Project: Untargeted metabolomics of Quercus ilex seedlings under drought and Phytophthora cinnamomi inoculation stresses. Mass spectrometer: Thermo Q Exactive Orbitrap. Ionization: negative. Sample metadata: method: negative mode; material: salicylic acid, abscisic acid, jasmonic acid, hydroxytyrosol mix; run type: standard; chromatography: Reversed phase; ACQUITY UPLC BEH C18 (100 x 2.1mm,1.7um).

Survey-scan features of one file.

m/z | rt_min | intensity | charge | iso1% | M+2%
212.882 | 3.97 | 2.0e5 | - | - | -
207.836 | 3.97 | 1.2e5 | - | - | -
112.422 | 3.98 | 3.0e5 | - | - | -
179.035 | 3.98 | 2.7e5 | - | - | -
127.003 | 3.98 | 8.0e4 | - | - | -
203.056 | 4.00 | 4.2e5 | - | - | -
144.943 | 4.00 | 1.0e5 | - | - | -
400.856 | 4.00 | 7.8e4 | - | - | -
183.066 | 4.01 | 1.0e6 | - | - | -
112.993 | 4.02 | 4.0e5 | - | - | -
231.884 | 4.02 | 2.2e5 | - | - | -
113.548 | 4.02 | 9.4e4 | - | - | -
112.992 | 4.04 | 8.3e5 | - | - | -
330.870 | 4.04 | 7.8e4 | - | - | -
112.427 | 4.05 | 9.6e4 | - | - | -
273.098 | 4.06 | 1.4e5 | - | - | -
205.839 | 4.06 | 1.0e5 | - | - | -
113.555 | 4.08 | 7.4e5 | - | - | -
213.077 | 4.08 | 6.7e5 | - | - | -
116.025 | 4.08 | 3.3e5 | - | - | -
170.833 | 4.08 | 1.0e5 | - | - | -
96.521 | 4.08 | 8.5e4 | - | - | -
122.024 | 4.09 | 2.3e5 | - | - | -
197.082 | 4.09 | 1.2e5 | - | - | -
113.553 | 4.11 | 3.9e5 | - | - | -
190.904 | 4.11 | 7.9e4 | - | - | -
140.986 | 4.12 | 4.0e5 | - | - | -
241.108 | 4.12 | 1.6e5 | - | - | -
291.883 | 4.12 | 8.6e4 | - | - | -
112.849 | 4.12 | 8.3e4 | - | - | -
145.050 | 4.13 | 3.5e5 | - | - | -
112.947 | 4.13 | 3.1e5 | - | - | -
113.026 | 4.13 | 2.0e5 | - | - | -
114.951 | 4.13 | 8.4e4 | - | - | -
398.857 | 4.15 | 7.8e4 | - | - | -
259.118 | 4.16 | 4.4e5 | - | - | -
112.404 | 4.16 | 1.0e5 | - | - | -
112.420 | 4.17 | 7.9e5 | - | - | -
113.554 | 4.17 | 7.6e5 | - | - | -
191.928 | 4.19 | 7.8e4 | - | - | -
